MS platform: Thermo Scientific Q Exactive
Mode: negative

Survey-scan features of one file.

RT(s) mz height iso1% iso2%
148 199.170 5.6e6 13 -
148 242.122 3.3e6 13 5
148 106.041 2.2e6 - -
148 244.137 3.6e6 14 4
148 233.154 1.8e6 - -
149 129.056 2.3e6 7 -
150 165.041 2.0e6 4 9
150 178.067 1.4e6 16 -
151 205.159 1.5e7 16 1
151 343.170 1.4e6 - -
151 265.181 1.2e6 18 -
153 296.617 7.0e6 28 -
153 106.041 2.3e6 - -
153 83.025 1.2e6 - -
153 402.020 1.1e6 - -
154 94.981 6.1e6 - -
154 171.139 3.4e6 11 -
154 155.108 2.2e6 11 -
154 73.029 1.3e6 - -
154 89.024 1.7e6 - -
154 313.078 2.8e6 20 16
154 420.296 1.7e6 - -
154 115.076 1.0e6 - -
154 124.991 1.4e6 - -
154 271.228 1.1e6 19 -
155 283.264 2.0e7 18 2
155 78.919 1.3e7 - -
155 119.017 2.6e6 - -
155 417.322 9.7e7 25 4
155 403.306 2.3e6 20 -
155 389.038 2.0e6 22 -
155 357.301 1.6e6 33 -
155 140.919 1.5e6 - -
155 301.166 1.2e6 - -
155 437.227 2.7e6 - -
155 439.224 2.5e6 24 -
155 361.187 1.8e6 22 9
155 415.306 1.5e6 - -
155 179.038 1.0e6 - -
156 270.618 2.5e6 - -
156 239.059 4.9e7 2 10
156 223.028 1.5e7 3 10
156 157.123 1.1e7 - -
156 240.058 6.5e6 - -
156 365.246 3.9e6 23 -
156 389.539 3.1e6 19 -
156 224.027 2.1e6 - -
156 487.400 1.5e6 35 -
157 391.296 2.1e7 - -
157 80.917 2.0e7 - -
157 78.919 1.8e7 - -
157 409.195 6.9e6 24 102
157 110.976 2.2e6 - -
157 142.917 1.3e6 - -
157 413.290 1.2e6 25 -
157 659.546 1.1e6 - -
157 255.233 8.7e7 18 2
157 389.052 1.6e6 - -
157 73.029 1.3e6 - -
157 329.270 5.4e6 24 -
157 389.046 3.2e6 33 -
157 373.259 2.1e6 23 -
157 158.127 1.1e6 - -
158 389.291 6.1e8 23 -
158 375.275 7.9e6 18 -
158 389.532 2.2e6 - -
158 106.041 1.9e6 - -
158 555.272 5.8e6 34 6
158 202.090 5.4e6 12 5
158 333.091 4.3e6 18 5
158 392.265 3.7e6 - -
158 392.299 2.3e6 - -
158 89.024 2.0e6 3 5
158 335.189 1.2e6 19 -
158 367.243 1.2e6 29 -
158 376.270 1.1e6 - -
158 161.108 1.1e6 - -
158 192.049 2.0e6 - -
158 189.004 1.7e6 13 -
158 268.930 1.3e6 - -
158 512.268 1.3e7 31 4
158 361.259 9.2e6 20 3
158 431.301 2.7e6 31 -
158 743.473 1.8e6 - -
158 265.075 1.1e6 - -
159 135.971 1.0e6 - -
159 248.997 2.6e6 12 -
159 106.041 1.8e6 - -
160 78.919 1.3e7 - -
160 159.030 4.2e6 8 -
160 381.192 1.3e6 25 -
160 495.120 1.2e6 - -
160 803.494 1.1e6 - -
160 279.123 3.2e6 - -
160 110.976 1.7e6 - -
160 476.192 1.2e6 31 -
160 413.196 8.1e6 27 -
160 507.272 2.4e6 - -
160 827.400 1.1e6 54 17
161 473.217 8.2e7 29 5
161 155.002 4.6e6 - -
161 498.289 3.1e6 30 -
161 457.187 2.3e6 27 -
161 493.123 1.4e6 - -
161 403.269 3.0e6 - -
161 179.035 1.2e6 - -
161 143.108 3.5e6 - -
161 433.317 3.2e6 - -
161 496.273 1.1e6 35 -
162 349.086 2.0e6 18 5
162 106.041 2.7e6 - -
162 321.174 1.6e6 18 -
163 445.199 1.1e6 23 -
163 101.024 3.0e6 5 -
163 140.919 1.7e6 - -
165 142.917 1.7e6 - -
165 165.041 1.9e6 - -
166 296.617 3.2e6 32 -
166 129.092 1.6e6 - -
166 225.062 1.5e6 - -
167 264.636 6.1e6 31 -
167 216.981 2.9e6 7 5
167 403.306 1.4e6 24 -
168 144.045 7.3e6 9 -
168 463.328 4.0e6 25 4
169 121.029 5.9e6 8 -
169 307.158 1.3e6 17 -
170 528.263 3.6e6 - -
171 512.268 2.1e7 30 -
171 263.628 2.1e7 30 -
171 467.155 1.4e6 27 -
171 574.269 1.2e6 31 6
171 529.266 1.1e6 - -
172 106.041 2.6e6 - -
172 83.025 1.2e6 - -
172 514.284 8.5e7 30 4
173 87.009 6.6e6 4 -
173 115.076 4.1e6 6 -
173 119.017 1.9e6 - -
173 158.061 5.8e6 10 -
173 454.188 1.9e6 24 -
173 361.182 1.8e6 22 -
173 451.214 5.2e6 24 4
174 427.169 3.2e6 21 28
174 410.201 1.7e6 24 4
174 339.145 1.1e6 18 -
174 192.066 1.5e6 12 -
175 330.134 2.7e6 31 -
176 554.346 8.4e6 28 6
176 530.279 5.5e6 27 -
176 602.346 4.9e6 32 7
176 578.346 2.5e6 30 -
176 480.310 1.6e6 24 4
176 599.320 1.6e6 32 8
176 626.346 1.3e6 33 -
176 619.289 4.1e6 32 9
176 75.008 2.6e6 3 -
176 71.013 1.6e6 - -
176 524.278 1.6e6 32 -
176 452.278 1.5e6 27 5
176 172.040 1.1e6 12 -
177 530.301 8.2e6 25 29
177 578.302 5.0e6 30 29
177 582.377 4.6e6 29 6
177 558.333 4.5e6 27 31
177 554.302 2.6e6 29 25
177 500.278 2.1e6 27 -
177 307.112 1.6e6 18 -
177 580.362 1.5e6 36 -
177 556.319 1.5e6 29 27
177 602.304 1.1e6 35 28
178 464.302 1.2e6 29 -
179 73.029 1.6e6 4 -
182 197.808 6.3e6 2 47
182 195.811 5.1e6 - -
182 160.842 4.0e6 - -
182 162.839 3.9e6 - -
182 164.836 1.2e6 - -
183 96.970 8.8e6 1 39
183 515.102 1.2e6 20 9
187 141.017 5.4e6 - -
188 208.934 1.4e6 - -
188 134.047 4.3e6 - -
188 155.911 1.5e6 14 -
189 119.035 4.6e6 - -
189 182.930 1.6e6 13 -
189 157.908 1.2e6 - -
190 106.041 1.1e6 5 -
192 85.999 1.5e6 - -
193 92.928 3.2e6 - -
194 94.925 2.3e6 - -
204 134.895 4.0e6 - -
204 136.892 1.3e6 - -
213 78.919 3.1e6 - -
213 94.981 4.4e6 - -
213 80.917 3.6e6 - -
217 106.041 1.3e6 5 -
221 248.997 3.1e6 - -
222 126.905 1.9e6 - -
223 158.061 2.6e7 - -
223 89.024 2.5e6 4 -
223 144.045 2.5e6 10 -
223 161.108 1.3e6 - -
223 161.009 1.1e6 6 -
224 157.123 2.0e6 17 1
224 189.004 4.2e6 6 2
224 117.019 1.5e6 6 -
224 159.064 2.9e6 - -
224 106.041 1.2e6 7 -
228 295.609 1.2e6 - -
228 101.024 1.2e6 - -
228 333.091 1.1e6 - -
229 106.041 1.2e6 5 -
230 202.091 1.2e6 10 5
231 512.268 1.7e6 29 3
239 87.009 3.6e6 - -
242 115.076 2.2e6 6 -
242 241.073 1.3e6 13 -
242 265.075 1.0e6 11 4
243 514.284 3.6e6 28 3
245 95.025 1.6e6 5 -
246 426.185 1.4e6 23 30
252 254.981 1.6e6 - -
386 168.067 3.1e6 - -
417 288.620 1.2e6 29 -
419 514.284 9.1e6 29 4
419 296.617 1.5e6 26 -
420 530.301 7.3e6 27 30
420 578.302 3.6e6 27 28
420 558.333 3.4e6 29 33
420 554.302 2.2e6 30 26
420 619.289 2.0e6 36 10
420 556.318 1.1e6 36 27
420 162.839 4.3e6 - -
421 160.842 4.3e6 - -
421 164.836 1.4e6 - -
421 197.808 1.1e6 - -
423 530.279 1.8e6 28 -
429 435.489 1.1e6 - -
431 410.985 1.1e6 - -
431 498.325 1.1e6 - -
431 411.983 1.4e6 - -
432 246.982 2.4e6 - -
432 464.986 2.4e6 - -
432 436.488 1.3e6 - -
432 330.481 3.0e6 - -
432 383.485 1.6e6 - -
432 327.486 1.6e6 - -
432 408.987 1.3e6 - -
432 490.489 1.3e6 - -
432 517.989 1.3e6 - -
432 437.486 1.1e6 - -
432 355.984 3.2e6 - -
432 491.488 1.1e6 - -
434 357.981 1.9e6 - -
434 407.989 1.9e6 - -
434 382.486 1.6e6 - -
434 358.980 1.4e6 - -
435 381.487 1.1e6 - -
435 356.983 4.0e6 - -
435 409.986 2.8e6 - -
435 353.987 1.1e6 - -
435 301.983 4.5e6 - -
435 74.940 3.3e6 - -
435 488.492 1.1e6 - -
436 499.656 1.2e6 - -
436 248.979 4.0e6 - -
436 515.992 1.5e6 - -
436 305.977 1.4e6 - -
436 328.484 3.1e6 - -
436 498.990 1.2e6 - -
436 193.979 1.2e7 - -
436 123.949 4.3e6 - -
437 70.946 2.0e7 - -
437 140.976 2.0e7 - -
437 142.973 1.9e7 - -
437 72.943 1.6e7 - -
437 195.976 1.6e7 - -
437 87.973 1.2e7 - -
437 89.970 8.4e6 - -
437 197.973 8.1e6 - -
437 125.946 4.4e6 - -
437 329.483 3.8e6 - -
437 108.920 2.5e6 - -
437 106.923 2.4e6 - -
437 127.943 1.6e6 - -
437 91.967 1.4e6 - -
437 144.970 6.4e6 - -
437 303.980 3.6e6 - -
437 489.491 1.3e6 - -
437 384.483 1.1e6 - -
438 354.986 3.5e6 - -
438 462.989 3.4e6 47 -
438 331.480 1.9e6 - -
438 250.976 2.5e6 - -
438 460.992 2.1e6 - -
438 199.970 1.8e6 - -
438 299.986 1.9e6 - -
438 461.991 1.4e6 - -
444 101.024 3.2e6 - -
446 130.889 1.2e6 12 39
447 128.892 1.0e6 14 -
447 155.911 2.9e6 13 85
447 190.037 1.6e6 8 -
448 73.029 1.5e6 4 -
448 243.062 3.7e6 10 -
449 279.039 1.7e7 10 32
449 302.066 1.3e7 10 32
449 182.930 6.3e6 12 48
449 122.976 1.1e6 - -
450 213.017 5.1e6 6 34
450 226.996 4.1e6 7 36
450 209.949 1.2e7 12 14
450 306.058 3.4e6 10 3
451 134.895 2.9e6 - -
451 142.998 1.1e6 6 -
451 96.970 4.5e6 1 39
451 144.012 2.3e6 - -
451 197.808 6.8e6 3 48
451 160.842 6.3e6 2 100
451 195.811 5.4e6 2 -
451 326.110 5.4e6 - -
451 100.023 2.5e6 - -
451 164.836 2.0e6 - -
451 132.012 1.5e6 - -
452 329.085 2.5e6 - -
465 157.036 2.3e6 5 -
468 89.024 1.2e7 4 -
472 103.040 1.0e7 4 -
475 189.040 2.0e6 8 -
490 197.808 1.1e6 - -
495 218.103 1.5e7 10 -
495 281.099 3.8e6 10 -
519 116.035 1.1e6 - -
519 349.080 1.5e6 13 -
519 204.086 1.1e6 - -
520 203.082 8.6e6 - -
525 164.072 5.5e7 10 -
527 147.045 1.5e6 - -
528 141.017 2.1e7 - -
535 128.035 2.3e7 5 3
536 360.071 4.1e6 11 -
537 337.044 1.4e7 11 -
537 237.091 5.4e6 9 5
537 187.072 2.4e6 8 2
538 121.029 2.5e6 - -
540 134.895 1.9e6 - -
542 112.986 1.4e6 - -
544 130.135 1.3e6 6 -
547 130.039 1.4e6 7 -
547 119.017 1.3e6 - -
547 130.135 1.6e6 - -
550 130.135 1.7e6 7 -
551 119.017 1.4e6 - -
552 212.090 2.0e6 - -
553 130.087 1.9e8 7 -
557 130.041 1.2e6 10 -
557 130.134 1.4e6 - -
563 119.017 1.2e6 - -
563 130.136 1.1e6 - -
564 130.040 1.3e6 - -
567 130.135 1.1e6 7 -
578 130.135 1.2e6 7 -
582 130.039 1.3e6 - -
582 130.134 1.2e6 - -
586 130.134 1.2e6 7 -
588 130.039 1.1e6 - -
589 146.966 6.2e6 - -
591 105.989 5.0e6 - -
600 128.035 5.4e6 - -
603 148.044 8.4e6 6 -
616 176.093 1.0e7 8 1
620 202.026 1.1e6 - -
623 201.025 9.3e6 - -
623 203.023 1.3e6 - -
623 217.003 1.2e6 - -
627 360.071 2.9e6 11 2
627 128.035 3.2e6 6 -
628 337.044 1.0e7 11 2
630 237.091 6.5e6 8 1
630 99.006 1.2e6 - -
630 187.072 3.2e6 8 -
631 305.045 8.4e6 10 5
631 216.099 1.7e6 9 -
638 119.017 1.1e6 - -
639 165.019 3.4e6 9 -
640 119.017 1.0e6 - -
640 124.051 2.8e6 - -
641 265.083 3.1e6 12 -
642 180.066 1.6e7 10 -
642 159.030 2.0e6 - -
643 79.957 4.2e6 - -
643 124.007 3.4e8 2 5
643 249.022 2.1e7 4 9
643 499.051 2.3e6 - -
643 125.004 1.4e6 - -
644 125.007 2.7e6 - -
644 206.010 1.4e6 - -
644 271.004 2.9e6 - -
645 106.041 1.2e6 - -
